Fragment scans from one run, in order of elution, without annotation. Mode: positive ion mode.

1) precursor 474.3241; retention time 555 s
| m/z | rel. int. |
|---|---|
| 104.052 | 19 |
| 132.043 | 29 |
| 134.061 | 103 |
| 152.036 | 11 |
| 153.043 | 64 |
| 160.039 | 176 |
| 161.041 | 18 |
| 165.091 | 13 |
| 178.050 | 589 |
| 179.053 | 63 |
| 196.061 | 999 |
| 197.064 | 101 |
| 198.067 | 26 |

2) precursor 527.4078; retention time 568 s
| m/z | rel. int. |
|---|---|
| 95.087 | 37 |
| 98.975 | 257 |
| 107.085 | 41 |
| 109.100 | 43 |
| 116.985 | 61 |
| 134.998 | 41 |
| 168.116 | 45 |
| 189.122 | 999 |
| 190.125 | 41 |
| 198.128 | 646 |
| 199.125 | 49 |
| 207.135 | 44 |
| 321.275 | 50 |
| 335.228 | 74 |
| 358.264 | 375 |
| 358.767 | 157 |
| 377.236 | 462 |
| 378.238 | 96 |

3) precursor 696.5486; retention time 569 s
| m/z | rel. int. |
|---|---|
| 189.123 | 140 |
| 198.127 | 158 |
| 358.263 | 527 |
| 358.765 | 244 |
| 359.266 | 56 |
| 359.764 | 15 |
| 360.264 | 15 |
| 361.271 | 999 |
| 362.274 | 92 |
| 377.238 | 69 |
| 378.238 | 14 |

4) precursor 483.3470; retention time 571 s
| m/z | rel. int. |
|---|---|
| 126.093 | 27 |
| 147.117 | 29 |
| 159.116 | 24 |
| 165.089 | 71 |
| 166.088 | 36 |
| 179.069 | 57 |
| 191.110 | 25 |
| 297.254 | 27 |
| 317.245 | 54 |
| 319.206 | 31 |
| 319.261 | 500 |
| 320.265 | 191 |
| 321.277 | 48 |
| 330.247 | 25 |
| 431.247 | 28 |
| 481.307 | 39 |
| 481.357 | 149 |
| 483.345 | 999 |

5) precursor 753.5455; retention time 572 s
| m/z | rel. int. |
|---|---|
| 165.092 | 77 |
| 191.108 | 34 |
| 328.152 | 78 |
| 377.228 | 31 |
| 425.348 | 45 |
| 592.358 | 33 |
| 592.434 | 999 |
| 593.440 | 492 |
| 594.445 | 80 |
| 608.424 | 34 |
| 610.444 | 279 |
| 611.450 | 98 |
| 612.447 | 30 |
| 626.433 | 34 |
| 717.511 | 77 |
| 718.526 | 54 |
| 733.513 | 37 |
| 751.533 | 52 |

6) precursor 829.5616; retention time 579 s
| m/z | rel. int. |
|---|---|
| 151.075 | 28 |
| 277.219 | 44 |
| 293.182 | 22 |
| 311.151 | 21 |
| 320.096 | 21 |
| 397.133 | 19 |
| 425.265 | 27 |
| 426.272 | 999 |
| 427.196 | 24 |
| 427.281 | 847 |
| 428.235 | 25 |
| 428.287 | 121 |
| 462.226 | 20 |
| 485.335 | 22 |
| 485.365 | 30 |
| 574.330 | 22 |
| 575.316 | 20 |
| 829.560 | 353 |

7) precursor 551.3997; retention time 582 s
| m/z | rel. int. |
|---|---|
| 95.088 | 92 |
| 109.102 | 90 |
| 123.118 | 74 |
| 131.003 | 203 |
| 149.013 | 203 |
| 167.024 | 98 |
| 197.119 | 167 |
| 243.144 | 87 |
| 263.238 | 199 |
| 319.195 | 339 |
| 320.197 | 83 |
| 337.204 | 999 |
| 337.275 | 127 |
| 338.208 | 225 |
| 355.217 | 74 |
| 374.259 | 254 |
| 374.763 | 88 |
| 393.234 | 130 |

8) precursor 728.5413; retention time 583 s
| m/z | rel. int. |
|---|---|
| 131.002 | 24 |
| 149.011 | 28 |
| 197.121 | 37 |
| 206.130 | 16 |
| 243.142 | 24 |
| 245.226 | 16 |
| 263.240 | 30 |
| 319.193 | 50 |
| 337.204 | 149 |
| 337.272 | 33 |
| 338.209 | 23 |
| 374.259 | 210 |
| 374.761 | 114 |
| 375.250 | 105 |
| 376.252 | 33 |
| 377.265 | 999 |
| 378.270 | 97 |
| 393.228 | 43 |

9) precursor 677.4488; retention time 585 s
| m/z | rel. int. |
|---|---|
| 167.104 | 16 |
| 168.954 | 16 |
| 184.074 | 61 |
| 219.040 | 16 |
| 237.116 | 16 |
| 337.193 | 27 |
| 348.288 | 32 |
| 356.216 | 20 |
| 375.252 | 20 |
| 377.272 | 30 |
| 378.228 | 17 |
| 475.367 | 17 |
| 508.513 | 50 |
| 619.439 | 38 |
| 620.441 | 19 |
| 622.036 | 19 |
| 674.387 | 16 |
| 677.443 | 999 |

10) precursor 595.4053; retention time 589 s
| m/z | rel. int. |
|---|---|
| 109.102 | 33 |
| 149.127 | 21 |
| 159.100 | 36 |
| 165.095 | 39 |
| 185.956 | 25 |
| 189.040 | 25 |
| 221.158 | 21 |
| 297.209 | 46 |
| 317.181 | 999 |
| 318.182 | 177 |
| 319.191 | 22 |
| 335.189 | 442 |
| 336.193 | 109 |
| 337.196 | 27 |
| 339.283 | 63 |
| 539.389 | 28 |
| 593.360 | 25 |
| 593.416 | 30 |

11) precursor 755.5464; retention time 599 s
| m/z | rel. int. |
|---|---|
| 165.094 | 18 |
| 179.103 | 17 |
| 184.073 | 48 |
| 301.210 | 18 |
| 370.359 | 18 |
| 374.302 | 283 |
| 375.251 | 999 |
| 376.217 | 19 |
| 376.257 | 232 |
| 377.256 | 24 |
| 401.266 | 43 |
| 402.265 | 21 |
| 403.186 | 22 |
| 403.280 | 545 |
| 404.287 | 150 |
| 405.299 | 20 |
| 433.229 | 19 |
| 592.436 | 21 |

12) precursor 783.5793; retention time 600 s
| m/z | rel. int. |
|---|---|
| 95.085 | 12 |
| 104.107 | 12 |
| 137.135 | 11 |
| 184.072 | 169 |
| 343.260 | 27 |
| 374.304 | 11 |
| 401.265 | 82 |
| 402.266 | 33 |
| 403.282 | 999 |
| 404.210 | 12 |
| 404.285 | 301 |
| 405.288 | 55 |
| 433.256 | 15 |

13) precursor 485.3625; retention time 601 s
| m/z | rel. int. |
|---|---|
| 151.076 | 12 |
| 165.087 | 17 |
| 166.098 | 17 |
| 203.115 | 14 |
| 225.044 | 15 |
| 225.060 | 16 |
| 227.019 | 19 |
| 281.052 | 14 |
| 300.063 | 19 |
| 301.065 | 26 |
| 321.275 | 46 |
| 322.278 | 27 |
| 328.145 | 16 |
| 356.331 | 17 |
| 482.336 | 26 |
| 482.378 | 19 |
| 483.350 | 44 |
| 485.360 | 999 |

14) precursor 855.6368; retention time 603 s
| m/z | rel. int. |
|---|---|
| 121.096 | 29 |
| 165.092 | 35 |
| 169.133 | 30 |
| 275.239 | 29 |
| 321.276 | 32 |
| 371.248 | 27 |
| 390.277 | 39 |
| 391.272 | 27 |
| 393.260 | 54 |
| 484.359 | 89 |
| 485.361 | 999 |
| 486.364 | 256 |
| 487.373 | 36 |
| 501.273 | 47 |
| 501.357 | 127 |
| 502.383 | 27 |
| 618.333 | 26 |
| 853.561 | 29 |

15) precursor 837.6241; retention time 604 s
| m/z | rel. int. |
|---|---|
| 165.094 | 16 |
| 311.052 | 18 |
| 321.275 | 29 |
| 366.154 | 16 |
| 374.300 | 25 |
| 375.253 | 118 |
| 376.247 | 37 |
| 457.338 | 19 |
| 482.368 | 22 |
| 483.343 | 15 |
| 484.297 | 28 |
| 484.352 | 117 |
| 485.295 | 66 |
| 485.358 | 999 |
| 486.365 | 246 |
| 487.367 | 67 |
| 590.000 | 14 |
| 607.365 | 17 |

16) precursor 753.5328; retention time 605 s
| m/z | rel. int. |
|---|---|
| 125.022 | 24 |
| 163.143 | 12 |
| 179.047 | 14 |
| 184.074 | 15 |
| 191.047 | 15 |
| 293.252 | 20 |
| 315.223 | 15 |
| 375.251 | 999 |
| 376.214 | 28 |
| 376.254 | 157 |
| 377.254 | 27 |
| 385.186 | 15 |
| 401.191 | 21 |
| 401.266 | 843 |
| 402.182 | 14 |
| 402.270 | 243 |
| 403.282 | 36 |
| 751.428 | 17 |

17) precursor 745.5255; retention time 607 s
| m/z | rel. int. |
|---|---|
| 125.022 | 33 |
| 293.253 | 11 |
| 333.231 | 17 |
| 375.250 | 999 |
| 376.253 | 184 |
| 377.257 | 17 |
| 393.261 | 936 |
| 394.264 | 230 |
| 395.267 | 23 |

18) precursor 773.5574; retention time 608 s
| m/z | rel. int. |
|---|---|
| 333.244 | 23 |
| 389.291 | 10 |
| 393.261 | 999 |
| 394.264 | 213 |
| 395.269 | 28 |
| 401.266 | 77 |
| 402.266 | 16 |
| 403.281 | 588 |
| 404.238 | 10 |
| 404.286 | 121 |
| 405.289 | 36 |

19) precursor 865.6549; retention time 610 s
| m/z | rel. int. |
|---|---|
| 227.104 | 26 |
| 321.276 | 61 |
| 322.279 | 18 |
| 401.271 | 22 |
| 403.282 | 268 |
| 404.287 | 83 |
| 405.288 | 12 |
| 483.346 | 85 |
| 484.353 | 281 |
| 485.360 | 999 |
| 486.364 | 297 |
| 487.367 | 50 |

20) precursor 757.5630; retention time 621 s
| m/z | rel. int. |
|---|---|
| 165.096 | 11 |
| 166.087 | 20 |
| 184.073 | 161 |
| 197.083 | 11 |
| 217.198 | 11 |
| 341.245 | 13 |
| 342.251 | 19 |
| 377.257 | 12 |
| 379.215 | 15 |
| 379.283 | 210 |
| 380.287 | 48 |
| 397.225 | 11 |
| 400.258 | 10 |
| 401.266 | 999 |
| 402.268 | 268 |
| 403.276 | 55 |
| 404.283 | 18 |
| 441.298 | 15 |

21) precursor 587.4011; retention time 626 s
| m/z | rel. int. |
|---|---|
| 98.976 | 70 |
| 113.059 | 221 |
| 121.102 | 72 |
| 209.120 | 999 |
| 218.126 | 558 |
| 219.019 | 133 |
| 333.207 | 139 |
| 357.211 | 315 |
| 358.214 | 91 |
| 361.206 | 100 |
| 375.222 | 593 |
| 376.225 | 172 |
| 398.259 | 185 |
| 398.759 | 126 |
| 399.222 | 204 |
| 400.222 | 66 |
| 417.231 | 302 |
| 558.026 | 84 |

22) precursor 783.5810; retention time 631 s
| m/z | rel. int. |
|---|---|
| 125.022 | 13 |
| 184.073 | 81 |
| 341.246 | 12 |
| 401.267 | 999 |
| 402.270 | 322 |
| 403.271 | 48 |
| 405.207 | 12 |
| 405.298 | 487 |
| 406.303 | 53 |
| 780.521 | 10 |
| 781.515 | 11 |

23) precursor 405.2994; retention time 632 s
| m/z | rel. int. |
|---|---|
| 98.978 | 42 |
| 121.100 | 22 |
| 124.012 | 22 |
| 137.046 | 20 |
| 142.083 | 20 |
| 145.011 | 20 |
| 145.135 | 21 |
| 201.125 | 25 |
| 215.015 | 28 |
| 299.197 | 24 |
| 317.216 | 51 |
| 321.208 | 22 |
| 343.228 | 21 |
| 345.274 | 129 |
| 361.238 | 20 |
| 362.242 | 30 |
| 403.273 | 35 |
| 405.299 | 999 |

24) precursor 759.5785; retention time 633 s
| m/z | rel. int. |
|---|---|
| 125.021 | 12 |
| 184.073 | 95 |
| 345.273 | 10 |
| 377.266 | 999 |
| 378.270 | 258 |
| 379.275 | 34 |
| 401.271 | 32 |
| 402.269 | 37 |
| 405.298 | 789 |
| 406.301 | 200 |
| 407.303 | 27 |

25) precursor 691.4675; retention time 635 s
| m/z | rel. int. |
|---|---|
| 165.092 | 17 |
| 184.072 | 121 |
| 185.080 | 31 |
| 186.949 | 34 |
| 195.144 | 18 |
| 311.152 | 17 |
| 316.160 | 19 |
| 337.109 | 36 |
| 337.175 | 20 |
| 349.280 | 32 |
| 351.234 | 18 |
| 370.233 | 17 |
| 520.234 | 17 |
| 622.038 | 18 |
| 633.458 | 37 |
| 634.473 | 17 |
| 688.446 | 20 |
| 691.458 | 999 |

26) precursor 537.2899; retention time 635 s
| m/z | rel. int. |
|---|---|
| 104.109 | 52 |
| 142.026 | 37 |
| 311.188 | 40 |
| 311.295 | 53 |
| 312.197 | 37 |
| 423.244 | 36 |
| 435.221 | 52 |
| 436.254 | 41 |
| 437.270 | 136 |
| 463.244 | 57 |
| 464.252 | 36 |
| 509.290 | 397 |
| 510.298 | 114 |
| 521.182 | 38 |
| 521.258 | 58 |
| 522.263 | 85 |
| 523.256 | 38 |
| 537.285 | 999 |

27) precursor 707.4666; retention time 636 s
| m/z | rel. int. |
|---|---|
| 151.015 | 31 |
| 151.075 | 58 |
| 180.108 | 33 |
| 188.943 | 30 |
| 205.119 | 51 |
| 345.176 | 32 |
| 349.272 | 84 |
| 350.233 | 32 |
| 350.274 | 157 |
| 355.257 | 35 |
| 379.284 | 39 |
| 385.277 | 31 |
| 581.366 | 84 |
| 582.379 | 999 |
| 583.381 | 428 |
| 584.390 | 96 |
| 705.493 | 45 |
| 707.456 | 328 |

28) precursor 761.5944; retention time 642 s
| m/z | rel. int. |
|---|---|
| 184.074 | 61 |
| 211.135 | 11 |
| 287.276 | 12 |
| 305.286 | 13 |
| 377.267 | 196 |
| 378.272 | 46 |
| 379.282 | 461 |
| 380.285 | 118 |
| 381.290 | 19 |
| 405.298 | 999 |
| 406.301 | 280 |
| 407.307 | 36 |

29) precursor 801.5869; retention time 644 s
| m/z | rel. int. |
|---|---|
| 157.954 | 18 |
| 184.071 | 19 |
| 261.258 | 18 |
| 359.259 | 27 |
| 379.282 | 44 |
| 391.204 | 18 |
| 401.268 | 44 |
| 402.269 | 34 |
| 405.298 | 597 |
| 406.302 | 100 |
| 413.213 | 20 |
| 417.263 | 53 |
| 419.277 | 999 |
| 420.282 | 232 |
| 421.233 | 18 |
| 421.281 | 45 |
| 445.343 | 42 |
| 446.335 | 18 |

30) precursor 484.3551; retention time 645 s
| m/z | rel. int. |
|---|---|
| 165.086 | 10 |
| 186.066 | 22 |
| 321.276 | 999 |
| 322.282 | 225 |
| 323.280 | 31 |
| 481.366 | 36 |
| 482.366 | 13 |
| 484.352 | 959 |

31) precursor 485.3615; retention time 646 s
| m/z | rel. int. |
|---|---|
| 186.061 | 12 |
| 187.073 | 24 |
| 227.105 | 12 |
| 321.277 | 750 |
| 322.280 | 183 |
| 323.284 | 31 |
| 482.365 | 14 |
| 483.344 | 100 |
| 485.359 | 999 |

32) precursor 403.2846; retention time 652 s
| m/z | rel. int. |
|---|---|
| 98.071 | 61 |
| 115.963 | 107 |
| 136.039 | 47 |
| 148.959 | 63 |
| 166.983 | 63 |
| 187.151 | 56 |
| 189.009 | 47 |
| 203.020 | 55 |
| 215.023 | 46 |
| 222.073 | 54 |
| 245.029 | 107 |
| 247.928 | 85 |
| 251.128 | 50 |
| 259.044 | 91 |
| 273.065 | 50 |
| 351.974 | 58 |
| 401.355 | 52 |
| 403.280 | 999 |

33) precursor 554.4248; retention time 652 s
| m/z | rel. int. |
|---|---|
| 109.100 | 75 |
| 131.004 | 93 |
| 135.115 | 91 |
| 149.011 | 56 |
| 167.021 | 76 |
| 198.125 | 115 |
| 223.050 | 196 |
| 244.150 | 97 |
| 321.207 | 256 |
| 339.218 | 999 |
| 339.295 | 77 |
| 340.223 | 189 |
| 341.226 | 102 |
| 357.232 | 156 |
| 376.275 | 101 |
| 378.266 | 58 |
| 395.245 | 92 |
| 413.261 | 83 |

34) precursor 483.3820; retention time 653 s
| m/z | rel. int. |
|---|---|
| 105.072 | 47 |
| 175.114 | 47 |
| 191.066 | 45 |
| 197.078 | 44 |
| 197.190 | 50 |
| 210.067 | 45 |
| 223.089 | 54 |
| 321.276 | 115 |
| 322.270 | 44 |
| 374.198 | 49 |
| 383.298 | 45 |
| 399.326 | 72 |
| 434.323 | 49 |
| 451.346 | 98 |
| 452.356 | 64 |
| 465.334 | 123 |
| 480.401 | 50 |
| 481.363 | 999 |

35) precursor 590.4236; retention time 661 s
| m/z | rel. int. |
|---|---|
| 189.122 | 75 |
| 210.128 | 999 |
| 219.020 | 96 |
| 219.133 | 320 |
| 321.278 | 330 |
| 322.282 | 61 |
| 335.227 | 125 |
| 359.226 | 841 |
| 360.230 | 230 |
| 363.220 | 64 |
| 377.237 | 803 |
| 378.239 | 156 |
| 400.274 | 375 |
| 400.776 | 178 |
| 401.236 | 352 |
| 402.238 | 118 |
| 419.245 | 196 |
| 420.251 | 72 |

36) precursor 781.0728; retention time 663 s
| m/z | rel. int. |
|---|---|
| 210.128 | 50 |
| 219.133 | 26 |
| 321.278 | 16 |
| 359.225 | 13 |
| 400.273 | 160 |
| 400.775 | 82 |
| 401.238 | 13 |
| 401.276 | 27 |
| 403.281 | 999 |
| 404.285 | 156 |
| 419.247 | 10 |

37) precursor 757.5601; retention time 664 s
| m/z | rel. int. |
|---|---|
| 184.074 | 531 |
| 185.077 | 35 |
| 210.130 | 10 |
| 375.289 | 21 |
| 377.266 | 249 |
| 378.270 | 47 |
| 403.282 | 999 |
| 404.285 | 259 |
| 405.292 | 46 |
| 419.244 | 12 |

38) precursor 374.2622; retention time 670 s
| m/z | rel. int. |
|---|---|
| 95.047 | 125 |
| 98.975 | 133 |
| 113.059 | 999 |
| 116.985 | 86 |
| 125.022 | 107 |
| 135.120 | 68 |
| 144.976 | 94 |
| 149.133 | 63 |
| 158.998 | 84 |
| 177.006 | 121 |
| 187.026 | 132 |
| 219.023 | 103 |
| 295.261 | 250 |
| 333.210 | 161 |
| 351.220 | 567 |
| 352.227 | 120 |
| 369.233 | 405 |
| 370.233 | 102 |

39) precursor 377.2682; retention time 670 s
| m/z | rel. int. |
|---|---|
| 95.049 | 93 |
| 95.087 | 21 |
| 98.978 | 35 |
| 107.087 | 21 |
| 113.060 | 397 |
| 116.987 | 29 |
| 125.021 | 79 |
| 133.104 | 15 |
| 135.116 | 19 |
| 177.008 | 18 |
| 253.113 | 16 |
| 295.218 | 15 |
| 295.263 | 166 |
| 296.260 | 57 |
| 319.203 | 17 |
| 351.220 | 28 |
| 352.218 | 25 |
| 377.266 | 999 |

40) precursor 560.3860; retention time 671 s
| m/z | rel. int. |
|---|---|
| 113.060 | 130 |
| 173.012 | 102 |
| 181.052 | 61 |
| 183.031 | 161 |
| 185.029 | 82 |
| 185.045 | 87 |
| 197.050 | 168 |
| 199.035 | 76 |
| 201.043 | 61 |
| 203.040 | 65 |
| 209.085 | 151 |
| 211.063 | 105 |
| 277.253 | 999 |
| 278.255 | 134 |
| 295.260 | 213 |
| 309.170 | 61 |
| 383.211 | 77 |
| 411.207 | 127 |

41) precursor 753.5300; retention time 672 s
| m/z | rel. int. |
|---|---|
| 125.021 | 51 |
| 165.090 | 10 |
| 184.071 | 20 |
| 295.266 | 15 |
| 377.164 | 12 |
| 377.266 | 999 |
| 378.270 | 248 |
| 379.273 | 23 |
| 392.281 | 10 |
| 395.282 | 14 |
| 399.151 | 14 |
| 399.251 | 634 |
| 400.253 | 174 |
| 401.260 | 40 |
| 403.286 | 63 |

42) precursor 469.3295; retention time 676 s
| m/z | rel. int. |
|---|---|
| 159.099 | 56 |
| 177.127 | 59 |
| 177.164 | 103 |
| 188.070 | 182 |
| 189.077 | 54 |
| 198.048 | 59 |
| 201.165 | 51 |
| 213.051 | 53 |
| 213.090 | 999 |
| 214.092 | 132 |
| 215.173 | 80 |
| 241.058 | 54 |
| 265.109 | 55 |
| 279.232 | 61 |
| 324.275 | 51 |
| 409.340 | 66 |
| 420.282 | 55 |
| 469.326 | 528 |

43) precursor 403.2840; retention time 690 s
| m/z | rel. int. |
|---|---|
| 95.051 | 72 |
| 98.069 | 47 |
| 113.057 | 145 |
| 116.976 | 54 |
| 117.961 | 57 |
| 120.083 | 217 |
| 125.021 | 91 |
| 125.095 | 48 |
| 133.101 | 49 |
| 137.063 | 71 |
| 145.074 | 47 |
| 157.069 | 50 |
| 179.980 | 46 |
| 191.085 | 49 |
| 232.012 | 49 |
| 298.214 | 55 |
| 321.281 | 71 |
| 403.283 | 999 |

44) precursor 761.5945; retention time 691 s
| m/z | rel. int. |
|---|---|
| 125.021 | 23 |
| 184.074 | 119 |
| 381.297 | 85 |
| 382.301 | 21 |
| 403.282 | 999 |
| 404.285 | 261 |
| 405.291 | 37 |

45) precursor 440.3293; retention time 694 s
| m/z | rel. int. |
|---|---|
| 93.073 | 9 |
| 123.117 | 11 |
| 138.061 | 11 |
| 158.034 | 207 |
| 159.040 | 22 |
| 160.049 | 11 |
| 165.082 | 9 |
| 175.150 | 11 |
| 187.004 | 9 |
| 191.005 | 13 |
| 199.070 | 40 |
| 303.267 | 14 |
| 305.283 | 166 |
| 306.278 | 14 |
| 315.166 | 11 |
| 333.170 | 13 |
| 422.319 | 10 |
| 440.325 | 999 |

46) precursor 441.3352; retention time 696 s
| m/z | rel. int. |
|---|---|
| 95.089 | 15 |
| 109.100 | 13 |
| 135.114 | 15 |
| 158.034 | 519 |
| 159.037 | 72 |
| 160.050 | 32 |
| 165.090 | 51 |
| 176.046 | 21 |
| 181.004 | 12 |
| 199.075 | 48 |
| 200.080 | 19 |
| 231.206 | 12 |
| 249.164 | 12 |
| 303.263 | 18 |
| 305.281 | 299 |
| 306.286 | 68 |
| 423.325 | 19 |
| 441.330 | 999 |

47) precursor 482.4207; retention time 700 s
| m/z | rel. int. |
|---|---|
| 85.031 | 309 |
| 135.111 | 148 |
| 174.965 | 190 |
| 177.162 | 150 |
| 185.023 | 137 |
| 187.034 | 570 |
| 193.161 | 191 |
| 202.064 | 153 |
| 217.122 | 206 |
| 218.041 | 144 |
| 221.081 | 127 |
| 256.164 | 163 |
| 275.172 | 152 |
| 309.169 | 138 |
| 317.241 | 182 |
| 319.261 | 201 |
| 320.263 | 148 |
| 482.424 | 999 |

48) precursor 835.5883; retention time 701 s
| m/z | rel. int. |
|---|---|
| 109.101 | 24 |
| 135.115 | 21 |
| 136.041 | 100 |
| 154.050 | 77 |
| 236.093 | 25 |
| 246.113 | 25 |
| 247.244 | 29 |
| 264.121 | 22 |
| 265.254 | 39 |
| 292.150 | 21 |
| 320.186 | 22 |
| 334.199 | 25 |
| 400.284 | 49 |
| 401.286 | 33 |
| 418.295 | 999 |
| 419.299 | 271 |
| 420.306 | 54 |
| 573.493 | 30 |

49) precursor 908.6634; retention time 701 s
| m/z | rel. int. |
|---|---|
| 154.051 | 110 |
| 306.237 | 53 |
| 319.126 | 56 |
| 331.094 | 61 |
| 340.746 | 63 |
| 400.291 | 75 |
| 418.293 | 999 |
| 419.297 | 261 |
| 442.179 | 53 |
| 462.254 | 72 |
| 463.257 | 87 |
| 468.309 | 65 |
| 483.382 | 63 |
| 485.361 | 138 |
| 491.280 | 59 |
| 527.371 | 132 |
| 551.242 | 69 |
| 611.143 | 63 |

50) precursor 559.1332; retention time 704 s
| m/z | rel. int. |
|---|---|
| 123.116 | 35 |
| 133.087 | 35 |
| 149.133 | 78 |
| 183.032 | 37 |
| 199.824 | 36 |
| 224.067 | 64 |
| 225.048 | 60 |
| 226.044 | 38 |
| 227.025 | 37 |
| 247.154 | 36 |
| 249.182 | 35 |
| 286.014 | 41 |
| 301.060 | 46 |
| 356.072 | 41 |
| 357.067 | 52 |
| 358.073 | 39 |
| 557.377 | 42 |
| 559.133 | 999 |

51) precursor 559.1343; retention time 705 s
| m/z | rel. int. |
|---|---|
| 223.065 | 22 |
| 224.063 | 28 |
| 225.047 | 58 |
| 226.048 | 39 |
| 227.037 | 40 |
| 253.200 | 17 |
| 268.003 | 17 |
| 285.010 | 24 |
| 286.018 | 20 |
| 287.010 | 36 |
| 288.005 | 28 |
| 299.058 | 31 |
| 300.061 | 16 |
| 301.065 | 19 |
| 356.072 | 25 |
| 357.070 | 34 |
| 358.076 | 32 |
| 559.132 | 999 |

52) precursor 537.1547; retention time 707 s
| m/z | rel. int. |
|---|---|
| 173.010 | 50 |
| 223.064 | 382 |
| 225.042 | 277 |
| 266.999 | 131 |
| 268.975 | 71 |
| 281.049 | 117 |
| 285.007 | 552 |
| 286.014 | 99 |
| 287.014 | 86 |
| 299.063 | 290 |
| 300.063 | 53 |
| 301.059 | 62 |
| 355.072 | 299 |
| 356.071 | 64 |
| 357.065 | 153 |
| 476.251 | 50 |
| 535.268 | 999 |
| 535.394 | 65 |

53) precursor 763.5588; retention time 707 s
| m/z | rel. int. |
|---|---|
| 125.022 | 29 |
| 184.074 | 169 |
| 185.076 | 43 |
| 215.177 | 26 |
| 309.259 | 69 |
| 310.258 | 26 |
| 337.250 | 49 |
| 355.264 | 135 |
| 356.267 | 34 |
| 357.277 | 96 |
| 358.282 | 31 |
| 373.273 | 115 |
| 379.282 | 999 |
| 380.285 | 235 |
| 381.290 | 30 |
| 391.285 | 30 |
| 407.315 | 509 |
| 408.320 | 106 |

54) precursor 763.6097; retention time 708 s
| m/z | rel. int. |
|---|---|
| 184.074 | 116 |
| 185.077 | 20 |
| 250.179 | 14 |
| 279.269 | 16 |
| 309.257 | 36 |
| 337.257 | 21 |
| 355.263 | 88 |
| 356.268 | 22 |
| 357.278 | 50 |
| 358.286 | 26 |
| 373.275 | 46 |
| 379.282 | 999 |
| 380.284 | 214 |
| 381.289 | 26 |
| 391.279 | 19 |
| 407.314 | 481 |
| 408.316 | 112 |
| 409.323 | 21 |

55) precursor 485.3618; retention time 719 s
| m/z | rel. int. |
|---|---|
| 129.977 | 22 |
| 145.967 | 25 |
| 154.075 | 23 |
| 163.117 | 21 |
| 171.122 | 22 |
| 179.064 | 34 |
| 187.121 | 26 |
| 187.969 | 26 |
| 203.070 | 37 |
| 260.050 | 23 |
| 263.171 | 25 |
| 265.178 | 22 |
| 269.926 | 36 |
| 339.222 | 42 |
| 468.370 | 30 |
| 482.364 | 128 |
| 483.342 | 347 |
| 485.359 | 999 |

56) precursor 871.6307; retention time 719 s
| m/z | rel. int. |
|---|---|
| 387.294 | 20 |
| 447.203 | 19 |
| 447.309 | 999 |
| 448.311 | 278 |
| 449.313 | 31 |
| 485.359 | 140 |
| 486.364 | 146 |
| 487.342 | 25 |
| 487.373 | 23 |
| 489.354 | 21 |

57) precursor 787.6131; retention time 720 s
| m/z | rel. int. |
|---|---|
| 171.112 | 12 |
| 184.074 | 389 |
| 185.078 | 53 |
| 289.089 | 12 |
| 360.326 | 11 |
| 401.301 | 14 |
| 402.303 | 12 |
| 403.269 | 11 |
| 405.297 | 999 |
| 406.303 | 254 |
| 407.307 | 63 |
| 408.312 | 11 |
| 411.251 | 11 |
| 485.354 | 13 |
| 785.527 | 24 |

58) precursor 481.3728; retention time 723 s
| m/z | rel. int. |
|---|---|
| 104.111 | 15 |
| 137.062 | 14 |
| 164.083 | 18 |
| 168.990 | 14 |
| 204.021 | 16 |
| 208.878 | 13 |
| 215.101 | 13 |
| 227.106 | 20 |
| 240.138 | 14 |
| 254.920 | 15 |
| 276.925 | 14 |
| 291.123 | 19 |
| 292.980 | 13 |
| 293.135 | 13 |
| 319.263 | 13 |
| 372.793 | 14 |
| 449.047 | 14 |
| 481.366 | 999 |

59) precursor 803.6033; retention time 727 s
| m/z | rel. int. |
|---|---|
| 125.023 | 20 |
| 184.076 | 31 |
| 278.243 | 16 |
| 285.241 | 14 |
| 361.269 | 37 |
| 405.296 | 823 |
| 406.301 | 190 |
| 407.303 | 34 |
| 419.279 | 15 |
| 419.333 | 19 |
| 421.143 | 13 |
| 421.293 | 999 |
| 422.227 | 15 |
| 422.296 | 228 |
| 423.290 | 50 |
| 423.329 | 20 |
| 439.148 | 13 |
| 521.196 | 13 |

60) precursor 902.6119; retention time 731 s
| m/z | rel. int. |
|---|---|
| 149.136 | 45 |
| 201.164 | 81 |
| 218.099 | 58 |
| 237.092 | 48 |
| 339.174 | 50 |
| 339.271 | 115 |
| 357.275 | 110 |
| 443.237 | 54 |
| 483.341 | 56 |
| 484.345 | 54 |
| 492.310 | 999 |
| 493.317 | 337 |
| 494.313 | 50 |
| 505.341 | 46 |
| 526.352 | 45 |
| 848.554 | 56 |
| 865.592 | 52 |
| 869.554 | 44 |

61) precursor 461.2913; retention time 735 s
| m/z | rel. int. |
|---|---|
| 109.099 | 28 |
| 137.096 | 44 |
| 149.096 | 48 |
| 164.085 | 56 |
| 165.091 | 999 |
| 166.095 | 131 |
| 175.114 | 23 |
| 177.091 | 32 |
| 185.129 | 19 |
| 187.109 | 23 |
| 191.103 | 54 |
| 203.105 | 54 |
| 205.121 | 103 |
| 219.140 | 22 |
| 231.137 | 26 |
| 401.264 | 25 |
| 414.347 | 48 |
| 461.294 | 21 |

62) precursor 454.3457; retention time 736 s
| m/z | rel. int. |
|---|---|
| 109.105 | 42 |
| 151.077 | 38 |
| 165.091 | 67 |
| 171.136 | 35 |
| 172.050 | 212 |
| 175.146 | 44 |
| 190.062 | 46 |
| 199.032 | 37 |
| 213.090 | 85 |
| 224.100 | 35 |
| 226.117 | 37 |
| 235.172 | 36 |
| 237.112 | 51 |
| 283.258 | 51 |
| 305.285 | 75 |
| 357.275 | 34 |
| 369.362 | 37 |
| 454.342 | 999 |

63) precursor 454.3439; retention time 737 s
| m/z | rel. int. |
|---|---|
| 121.054 | 18 |
| 123.046 | 15 |
| 151.077 | 47 |
| 169.071 | 14 |
| 169.118 | 14 |
| 172.050 | 246 |
| 173.059 | 30 |
| 174.064 | 15 |
| 190.061 | 17 |
| 213.092 | 67 |
| 223.097 | 15 |
| 249.085 | 16 |
| 256.264 | 28 |
| 297.201 | 21 |
| 305.281 | 137 |
| 306.279 | 29 |
| 367.179 | 14 |
| 454.342 | 999 |

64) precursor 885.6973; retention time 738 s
| m/z | rel. int. |
|---|---|
| 172.049 | 14 |
| 305.281 | 24 |
| 454.342 | 999 |
| 455.346 | 349 |
| 456.349 | 53 |
| 602.390 | 11 |
| 885.693 | 99 |

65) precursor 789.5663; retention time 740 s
| m/z | rel. int. |
|---|---|
| 184.073 | 388 |
| 185.075 | 27 |
| 379.255 | 14 |
| 395.254 | 113 |
| 396.261 | 30 |
| 397.272 | 62 |
| 403.281 | 24 |
| 407.312 | 181 |
| 408.321 | 22 |
| 415.285 | 19 |
| 567.569 | 13 |
| 771.559 | 25 |
| 772.549 | 22 |
| 773.577 | 12 |
| 786.613 | 14 |
| 787.383 | 16 |
| 787.544 | 999 |
| 789.560 | 800 |

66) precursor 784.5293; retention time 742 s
| m/z | rel. int. |
|---|---|
| 125.000 | 20 |
| 126.023 | 18 |
| 184.073 | 999 |
| 185.075 | 52 |
| 294.280 | 19 |
| 298.274 | 26 |
| 312.288 | 31 |
| 355.263 | 16 |
| 357.272 | 23 |
| 365.139 | 26 |
| 395.263 | 27 |
| 506.495 | 40 |
| 524.401 | 21 |
| 524.505 | 417 |
| 525.508 | 131 |
| 526.509 | 48 |
| 781.565 | 27 |
| 782.568 | 19 |

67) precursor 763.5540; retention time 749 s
| m/z | rel. int. |
|---|---|
| 184.074 | 907 |
| 185.078 | 210 |
| 186.078 | 97 |
| 215.180 | 75 |
| 245.155 | 72 |
| 309.259 | 213 |
| 310.265 | 53 |
| 319.244 | 51 |
| 337.254 | 322 |
| 338.263 | 63 |
| 355.263 | 999 |
| 356.266 | 281 |
| 357.278 | 389 |
| 359.299 | 51 |
| 373.279 | 205 |
| 374.278 | 54 |
| 407.313 | 51 |
| 727.529 | 98 |

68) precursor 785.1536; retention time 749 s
| m/z | rel. int. |
|---|---|
| 125.000 | 19 |
| 147.066 | 12 |
| 159.009 | 13 |
| 171.066 | 13 |
| 184.041 | 39 |
| 184.074 | 999 |
| 185.076 | 75 |
| 235.175 | 12 |
| 280.262 | 18 |
| 312.288 | 14 |
| 395.248 | 19 |
| 407.311 | 23 |
| 464.280 | 16 |
| 506.498 | 30 |
| 524.504 | 195 |
| 525.507 | 73 |
| 526.511 | 28 |
| 785.147 | 81 |

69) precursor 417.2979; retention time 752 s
| m/z | rel. int. |
|---|---|
| 78.041 | 58 |
| 123.078 | 86 |
| 137.056 | 62 |
| 149.135 | 78 |
| 151.074 | 999 |
| 161.134 | 56 |
| 163.117 | 49 |
| 165.090 | 100 |
| 176.080 | 69 |
| 177.092 | 220 |
| 190.102 | 50 |
| 191.106 | 429 |
| 195.069 | 74 |
| 203.030 | 51 |
| 205.124 | 105 |
| 271.204 | 76 |
| 273.220 | 99 |
| 359.251 | 52 |

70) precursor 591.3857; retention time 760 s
| m/z | rel. int. |
|---|---|
| 123.117 | 72 |
| 142.937 | 383 |
| 184.066 | 76 |
| 187.077 | 80 |
| 204.049 | 280 |
| 205.053 | 102 |
| 206.064 | 999 |
| 207.069 | 82 |
| 218.065 | 137 |
| 250.054 | 73 |
| 307.078 | 599 |
| 308.084 | 185 |
| 470.346 | 951 |
| 471.352 | 255 |
| 472.350 | 72 |
| 573.368 | 217 |
| 574.359 | 77 |
| 591.391 | 108 |

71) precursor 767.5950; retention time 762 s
| m/z | rel. int. |
|---|---|
| 147.117 | 52 |
| 184.076 | 92 |
| 203.179 | 35 |
| 209.152 | 38 |
| 215.181 | 62 |
| 221.149 | 47 |
| 235.170 | 38 |
| 243.176 | 31 |
| 243.215 | 28 |
| 247.168 | 70 |
| 261.188 | 46 |
| 321.256 | 55 |
| 339.272 | 106 |
| 355.265 | 48 |
| 357.278 | 999 |
| 358.283 | 259 |
| 359.284 | 41 |
| 713.551 | 35 |

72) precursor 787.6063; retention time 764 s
| m/z | rel. int. |
|---|---|
| 125.020 | 24 |
| 164.922 | 23 |
| 184.074 | 999 |
| 185.077 | 93 |
| 313.271 | 40 |
| 357.245 | 25 |
| 357.273 | 19 |
| 358.278 | 22 |
| 405.257 | 45 |
| 405.300 | 493 |
| 406.300 | 130 |
| 407.312 | 35 |
| 415.277 | 21 |
| 465.304 | 19 |
| 506.509 | 36 |
| 524.502 | 109 |
| 525.509 | 82 |
| 526.517 | 23 |

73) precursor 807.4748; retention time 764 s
| m/z | rel. int. |
|---|---|
| 180.103 | 566 |
| 184.075 | 999 |
| 185.076 | 130 |
| 285.128 | 170 |
| 301.156 | 645 |
| 302.158 | 199 |
| 405.299 | 423 |
| 406.300 | 113 |
| 423.312 | 562 |
| 424.318 | 156 |
| 461.191 | 121 |
| 462.204 | 109 |
| 489.307 | 122 |
| 501.307 | 133 |
| 584.264 | 178 |
| 666.383 | 124 |
| 667.390 | 114 |
| 789.458 | 104 |

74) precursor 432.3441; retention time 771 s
| m/z | rel. int. |
|---|---|
| 103.052 | 33 |
| 107.049 | 22 |
| 109.103 | 23 |
| 120.080 | 999 |
| 121.080 | 54 |
| 140.107 | 27 |
| 143.032 | 26 |
| 145.013 | 22 |
| 149.060 | 50 |
| 151.074 | 172 |
| 154.129 | 25 |
| 166.087 | 302 |
| 191.109 | 37 |
| 204.103 | 23 |
| 300.266 | 25 |
| 308.200 | 28 |
| 349.210 | 30 |
| 363.148 | 25 |

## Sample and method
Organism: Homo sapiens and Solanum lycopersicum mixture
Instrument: maXis
Sample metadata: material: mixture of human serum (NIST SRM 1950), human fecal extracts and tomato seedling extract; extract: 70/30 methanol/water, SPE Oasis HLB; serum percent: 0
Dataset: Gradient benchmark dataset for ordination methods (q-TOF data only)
